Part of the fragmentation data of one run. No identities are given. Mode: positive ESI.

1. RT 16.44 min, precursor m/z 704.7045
577.295 100
350.152 96
578.248 27
477.281 20
351.184 15
232.078 12
368.149 10
478.210 5
579.205 4
352.146 3
250.038 3
233.183 2
369.172 2
569.358 2
479.230 2
496.232 2
210.089 2
591.340 1
570.302 1
419.074 1
495.168 1

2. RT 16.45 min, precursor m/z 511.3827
283.094 100
343.018 84
493.228 60
495.274 50
327.147 48
256.246 39
467.219 32
439.242 26
213.072 24
344.803 22
370.972 22
449.239 21
442.129 20
465.980 20
425.005 20
303.003 19
438.217 18
465.409 16
457.366 16
379.140 16
466.401 15
494.838 15

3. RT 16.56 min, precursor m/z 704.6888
350.169 100
577.274 91
578.263 24
477.272 22
351.176 18
232.088 15
368.165 8
579.275 6
478.256 5
352.142 4
495.270 3
233.126 3
250.106 3
590.261 2
369.222 1
210.139 1

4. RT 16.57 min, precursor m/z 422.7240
336.244 100
337.243 37
134.109 28
350.236 11
322.235 11
148.111 11
296.209 6
338.289 5
351.241 4
365.272 4
378.310 3
377.218 3
162.107 3
364.217 3
195.099 2
120.058 2
352.254 2
149.189 2
176.110 2
376.422 2
407.351 2
351.358 1

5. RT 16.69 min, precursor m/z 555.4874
298.309 100
511.171 56
371.201 42
493.230 27
537.194 27
300.213 24
512.174 22
553.266 21
385.102 16
449.225 15
423.182 15
539.342 13
405.135 12
467.157 12
537.401 12
299.310 12
471.193 12
534.776 11
303.107 11
361.085 11
300.348 11
311.121 11

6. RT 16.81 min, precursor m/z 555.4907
298.332 100
511.206 63
371.191 25
327.195 23
538.405 23
299.253 17
449.120 16
405.204 16
537.355 14
536.346 13
343.063 12
539.023 12
385.697 12
512.181 12
385.061 10
535.402 10
347.137 9
510.484 9
386.914 9
372.102 9
270.275 8
519.988 8

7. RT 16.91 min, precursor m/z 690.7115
350.157 100
563.265 93
577.275 47
336.129 44
463.235 32
564.286 24
351.155 18
232.127 16
477.251 14
368.119 14
688.324 10
578.250 9
337.128 7
464.233 5
352.159 5
354.161 5
218.112 5
236.070 5
250.111 4
233.179 3
369.177 3
565.204 3

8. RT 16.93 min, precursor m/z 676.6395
563.274 100
336.154 90
549.266 47
350.152 40
463.258 24
564.272 22
337.151 17
449.225 15
218.073 15
351.142 10
641.070 9
550.272 9
354.128 9
368.198 8
232.131 6
464.214 5
477.195 5
236.082 4
642.059 3
476.116 3
268.024 3
338.229 2

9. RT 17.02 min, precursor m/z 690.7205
350.170 100
563.267 98
577.281 57
336.105 37
564.237 29
463.227 27
351.159 20
578.285 13
232.055 13
477.216 12
368.174 10
464.226 9
337.146 8
688.326 7
218.080 5
250.116 5
478.207 5
565.314 4
233.112 4
354.152 3
481.210 3
491.205 2

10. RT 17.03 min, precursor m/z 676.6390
563.252 100
336.169 89
549.207 56
350.160 39
463.255 29
564.212 22
337.138 17
449.202 16
354.154 12
218.058 11
550.249 10
641.051 9
464.283 9
351.144 9
232.097 8
565.289 7
642.156 4
368.136 4
338.215 4
236.090 3
450.210 3
491.198 2

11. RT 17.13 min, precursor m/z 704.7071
577.267 100
350.148 98
578.275 23
232.092 21
351.147 20
477.274 18
368.154 15
478.256 7
352.198 4
250.025 3
579.302 3
495.243 2
479.157 2
369.212 2
496.257 2
590.270 2
233.214 1
210.171 1
648.211 1
667.117 1
660.422 1
591.332 1

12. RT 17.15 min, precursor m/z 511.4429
495.282 100
467.223 90
327.227 83
493.293 74
343.054 61
283.133 52
449.100 47
371.189 45
494.543 44
470.835 36
423.138 34
465.319 34
221.105 33
342.722 33
324.229 28
441.998 28
343.849 27
468.227 27
303.036 25
443.048 25
256.250 22
492.297 20

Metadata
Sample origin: Fungi
Acquired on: amaZon X
Preparation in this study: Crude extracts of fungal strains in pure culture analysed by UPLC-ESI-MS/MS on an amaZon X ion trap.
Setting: root endosphere isolate
Material: crude extract of pure fungal culture
Method: UPLC-ESI-MS/MS, amaZon X
Study: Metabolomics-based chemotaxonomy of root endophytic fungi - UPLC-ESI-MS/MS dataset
